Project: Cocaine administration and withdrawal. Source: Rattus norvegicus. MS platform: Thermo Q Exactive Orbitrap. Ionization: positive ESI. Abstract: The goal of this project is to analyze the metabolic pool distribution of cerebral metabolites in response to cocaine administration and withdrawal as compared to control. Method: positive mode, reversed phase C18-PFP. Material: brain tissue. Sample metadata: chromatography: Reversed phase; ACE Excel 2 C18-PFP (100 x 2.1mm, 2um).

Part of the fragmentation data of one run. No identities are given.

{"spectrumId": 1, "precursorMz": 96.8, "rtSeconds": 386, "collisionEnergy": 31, "mz_array": [79.1,69.2,68.4,67.4,55.2], "intensity_array": [100,59,13,6,20]}

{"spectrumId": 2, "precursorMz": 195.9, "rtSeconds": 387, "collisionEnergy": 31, "mz_array": [164.1], "intensity_array": [100]}

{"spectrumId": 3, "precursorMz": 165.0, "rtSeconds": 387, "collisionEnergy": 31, "mz_array": [134.0,133.0,132.0,118.0], "intensity_array": [10,100,18,4]}

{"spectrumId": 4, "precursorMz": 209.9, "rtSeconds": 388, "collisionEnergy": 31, "mz_array": [177.9,167.1,164.0,163.0,139.2], "intensity_array": [100,5,7,7,4]}

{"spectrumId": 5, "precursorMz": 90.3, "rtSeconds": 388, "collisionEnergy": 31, "mz_array": [73.2,72.1,62.1,61.5], "intensity_array": [7,100,41,25]}

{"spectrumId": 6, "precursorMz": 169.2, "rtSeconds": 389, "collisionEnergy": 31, "mz_array": [152.1,151.1,150.3,141.1,137.0,123.1,107.2], "intensity_array": [4,100,13,26,44,16,6]}

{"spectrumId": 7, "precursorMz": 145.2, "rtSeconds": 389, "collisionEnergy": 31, "mz_array": [127.0,99.1,85.2], "intensity_array": [100,28,11]}

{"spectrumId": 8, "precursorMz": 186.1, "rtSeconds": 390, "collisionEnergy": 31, "mz_array": [170.0,169.0,168.2,167.1,159.1,158.1,157.1,155.0,153.9,152.9,151.1,150.2,149.2,143.1,142.2,141.0,140.1,139.1,138.1,126.2,125.3,123.1,120.0,111.1,110.1,104.1,95.1,77.1], "intensity_array": [75,96,58,100,8,9,30,13,24,8,12,5,11,27,9,19,16,22,6,16,9,15,14,11,68,6,11,5]}

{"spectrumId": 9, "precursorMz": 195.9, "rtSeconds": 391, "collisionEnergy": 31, "mz_array": [164.0], "intensity_array": [100]}

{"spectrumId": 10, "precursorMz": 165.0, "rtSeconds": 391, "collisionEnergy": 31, "mz_array": [134.0,133.0,132.0,118.1], "intensity_array": [15,100,29,6]}

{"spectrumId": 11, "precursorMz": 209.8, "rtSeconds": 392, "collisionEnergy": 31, "mz_array": [177.9,167.1,164.0,163.0,139.1], "intensity_array": [100,4,6,7,4]}

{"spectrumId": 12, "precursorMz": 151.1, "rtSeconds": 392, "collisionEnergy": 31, "mz_array": [133.0,132.0,123.1,122.1,109.1,107.1,93.2], "intensity_array": [59,16,35,8,21,100,9]}

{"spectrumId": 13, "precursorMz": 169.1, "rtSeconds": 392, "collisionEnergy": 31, "mz_array": [151.1,150.3,141.1,137.0,123.1,107.2], "intensity_array": [100,19,27,34,15,8]}

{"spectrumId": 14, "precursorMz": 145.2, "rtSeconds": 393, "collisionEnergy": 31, "mz_array": [127.0,99.1,85.2], "intensity_array": [100,28,12]}

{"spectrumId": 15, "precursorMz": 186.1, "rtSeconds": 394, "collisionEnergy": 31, "mz_array": [170.1,169.1,168.3,167.1,159.1,158.1,157.1,155.0,154.0,153.0,151.1,149.2,143.0,142.1,141.1,140.1,139.1,138.1,126.2,123.2,120.1,111.2,110.1,104.1,95.0,77.1], "intensity_array": [87,88,48,100,5,9,30,8,14,10,14,10,22,7,16,13,21,6,9,19,13,11,61,10,8,6]}

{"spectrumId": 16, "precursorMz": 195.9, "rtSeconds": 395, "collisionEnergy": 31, "mz_array": [164.1], "intensity_array": [100]}

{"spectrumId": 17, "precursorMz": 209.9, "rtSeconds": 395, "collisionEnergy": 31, "mz_array": [177.9,164.0,163.1], "intensity_array": [100,7,7]}

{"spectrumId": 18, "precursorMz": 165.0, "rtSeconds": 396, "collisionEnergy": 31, "mz_array": [134.0,133.0,132.0,118.0], "intensity_array": [14,100,26,6]}

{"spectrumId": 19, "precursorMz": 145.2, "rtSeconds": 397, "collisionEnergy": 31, "mz_array": [127.0,99.1,85.1], "intensity_array": [100,29,13]}

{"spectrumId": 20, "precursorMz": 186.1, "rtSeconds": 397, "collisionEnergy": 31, "mz_array": [170.0,169.1,168.2,167.1,158.1,157.2,154.1,153.0,151.2,150.4,149.1,143.1,142.2,141.1,140.1,139.1,138.3,126.2,123.2,120.1,111.1,110.1,104.2,95.1,77.1], "intensity_array": [72,100,44,80,7,18,9,6,13,7,9,17,5,8,12,17,6,8,24,11,7,54,8,7,5]}

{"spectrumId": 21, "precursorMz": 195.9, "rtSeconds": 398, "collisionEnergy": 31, "mz_array": [164.0], "intensity_array": [100]}

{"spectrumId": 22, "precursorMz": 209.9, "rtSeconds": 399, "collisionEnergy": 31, "mz_array": [178.0,167.1,164.0,163.0,139.1], "intensity_array": [100,4,6,8,5]}

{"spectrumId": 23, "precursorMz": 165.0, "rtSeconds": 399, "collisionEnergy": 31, "mz_array": [134.0,133.0,132.0,118.0], "intensity_array": [25,100,40,9]}

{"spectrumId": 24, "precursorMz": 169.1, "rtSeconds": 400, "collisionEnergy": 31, "mz_array": [151.1,150.3,141.1,140.3,136.9,123.1,107.1], "intensity_array": [100,18,25,4,24,16,8]}

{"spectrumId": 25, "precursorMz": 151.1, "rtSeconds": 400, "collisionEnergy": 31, "mz_array": [133.0,131.9,123.1,122.1,109.2,107.1,93.1], "intensity_array": [84,44,37,8,23,100,10]}

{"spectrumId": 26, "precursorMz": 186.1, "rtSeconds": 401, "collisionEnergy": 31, "mz_array": [170.1,169.1,168.2,167.1,159.1,158.1,157.0,154.0,153.0,151.1,149.2,143.1,142.3,141.1,140.1,139.1,138.2,126.2,125.2,123.2,120.0,111.2,110.1,104.1,95.1,77.2], "intensity_array": [98,97,61,100,4,9,22,9,9,15,7,17,6,8,11,26,4,11,8,23,12,11,63,12,9,6]}

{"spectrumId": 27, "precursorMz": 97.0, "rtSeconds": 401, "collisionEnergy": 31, "mz_array": [79.1,69.2,68.3,55.1], "intensity_array": [100,19,6,7]}

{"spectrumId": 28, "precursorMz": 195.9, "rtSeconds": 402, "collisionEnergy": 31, "mz_array": [164.0], "intensity_array": [100]}

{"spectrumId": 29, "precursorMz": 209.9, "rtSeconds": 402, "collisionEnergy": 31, "mz_array": [178.0,163.9,163.1], "intensity_array": [100,6,4]}

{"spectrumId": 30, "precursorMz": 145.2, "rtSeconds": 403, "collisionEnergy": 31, "mz_array": [127.0,99.1,98.3,85.1], "intensity_array": [100,30,4,12]}

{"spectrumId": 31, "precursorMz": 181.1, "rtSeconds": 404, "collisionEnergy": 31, "mz_array": [163.1,162.1,152.1,149.0,135.1,134.2,133.1], "intensity_array": [17,9,11,100,24,81,50]}

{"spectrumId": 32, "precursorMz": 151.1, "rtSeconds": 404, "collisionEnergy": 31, "mz_array": [133.0,132.0,131.3,123.1,122.1,109.2,107.1,93.2], "intensity_array": [82,45,5,29,6,23,100,10]}

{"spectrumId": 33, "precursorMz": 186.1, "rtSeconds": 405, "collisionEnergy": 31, "mz_array": [170.0,169.1,168.2,167.1,158.1,157.1,154.0,153.0,151.1,150.4,149.2,143.1,141.1,140.1,139.1,138.2,126.1,125.1,123.2,120.0,111.1,110.1,104.0,95.1,77.1], "intensity_array": [99,100,41,77,7,16,6,8,11,4,8,23,4,9,16,6,7,5,21,11,6,50,10,8,7]}

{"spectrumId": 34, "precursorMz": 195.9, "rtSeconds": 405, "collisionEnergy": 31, "mz_array": [163.9], "intensity_array": [100]}

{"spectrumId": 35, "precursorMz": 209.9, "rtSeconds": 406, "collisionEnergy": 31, "mz_array": [177.9,164.0,163.0,139.1], "intensity_array": [100,6,6,4]}

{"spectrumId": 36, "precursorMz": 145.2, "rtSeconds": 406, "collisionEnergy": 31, "mz_array": [127.1,102.0,99.1,85.1], "intensity_array": [100,4,29,14]}

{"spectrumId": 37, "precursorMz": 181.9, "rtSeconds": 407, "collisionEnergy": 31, "mz_array": [164.1,163.1,162.0,154.1,150.0,149.0,136.1,135.1,134.2,133.1], "intensity_array": [12,10,4,8,5,31,6,44,100,48]}

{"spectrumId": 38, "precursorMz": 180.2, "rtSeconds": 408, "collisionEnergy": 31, "mz_array": [163.2,162.1,161.1,153.2,152.0,151.0,148.0,135.1,134.1,133.1], "intensity_array": [40,21,10,5,23,16,6,24,100,66]}

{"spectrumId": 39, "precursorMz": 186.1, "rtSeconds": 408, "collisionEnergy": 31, "mz_array": [170.0,169.1,168.2,167.1,158.2,157.1,154.1,153.0,151.2,150.3,149.2,143.0,141.1,140.2,139.1,138.2,126.2,123.1,120.0,111.2,110.1,104.1,95.1,77.2], "intensity_array": [85,100,41,90,8,20,5,7,11,4,7,18,7,9,18,6,6,26,11,9,53,9,8,6]}

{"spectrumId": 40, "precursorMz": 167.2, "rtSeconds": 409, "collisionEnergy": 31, "mz_array": [152.8,150.1,149.0,148.0,140.2,139.1,138.2,136.1,135.0,125.2,124.2,123.1,122.1,121.2,120.1,111.2,109.1,107.2,105.1], "intensity_array": [4,31,90,7,6,29,10,5,83,13,6,19,6,73,100,6,7,11,7]}

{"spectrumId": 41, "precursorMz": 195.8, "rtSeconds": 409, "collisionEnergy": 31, "mz_array": [178.0,177.0,164.0,163.2], "intensity_array": [6,5,100,9]}

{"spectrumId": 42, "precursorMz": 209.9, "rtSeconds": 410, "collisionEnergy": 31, "mz_array": [177.9,167.1,164.1,163.1,139.1], "intensity_array": [100,5,7,8,5]}

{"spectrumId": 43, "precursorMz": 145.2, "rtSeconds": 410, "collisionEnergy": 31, "mz_array": [127.1,102.0,99.1,85.1], "intensity_array": [100,5,27,15]}

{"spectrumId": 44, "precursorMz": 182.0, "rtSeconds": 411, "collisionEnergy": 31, "mz_array": [164.0,163.1,154.1,153.2,149.0,136.1,135.1,134.1,133.1], "intensity_array": [20,10,7,4,16,7,44,100,45]}

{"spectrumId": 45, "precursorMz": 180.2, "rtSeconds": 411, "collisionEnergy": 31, "mz_array": [163.1,162.0,161.2,153.1,152.1,151.0,148.0,135.1,134.1,133.1,132.1], "intensity_array": [68,36,12,5,28,21,5,26,100,70,5]}

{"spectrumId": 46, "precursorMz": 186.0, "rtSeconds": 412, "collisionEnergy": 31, "mz_array": [170.0,169.0,168.2,167.1,158.2,157.0,153.1,151.2,149.2,142.9,140.1,139.1,138.1,126.1,123.1,120.0,111.1,110.2,104.1,95.1,77.0], "intensity_array": [100,76,40,82,8,17,9,10,7,20,8,16,5,5,18,12,4,46,10,9,5]}

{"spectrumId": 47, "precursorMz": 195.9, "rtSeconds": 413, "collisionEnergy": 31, "mz_array": [178.0,177.1,167.1,163.9,151.1], "intensity_array": [11,8,5,100,6]}

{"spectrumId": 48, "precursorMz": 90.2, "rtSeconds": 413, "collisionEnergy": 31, "mz_array": [72.2,62.2,61.4], "intensity_array": [100,38,14]}

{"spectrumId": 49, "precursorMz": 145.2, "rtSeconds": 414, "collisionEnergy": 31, "mz_array": [127.0,102.0,99.1,85.1], "intensity_array": [100,6,26,16]}

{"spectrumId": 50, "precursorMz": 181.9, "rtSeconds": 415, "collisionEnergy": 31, "mz_array": [164.0,163.2,154.2,149.0,136.2,135.1,134.2,133.1], "intensity_array": [19,15,7,7,6,42,100,51]}

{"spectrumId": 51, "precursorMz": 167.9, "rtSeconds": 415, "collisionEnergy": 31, "mz_array": [151.1,150.0,149.2,140.2,139.1,135.0,126.1,125.1,123.1,122.2,121.1,109.1,107.1,105.1], "intensity_array": [9,100,40,16,20,10,5,9,10,10,29,4,5,4]}
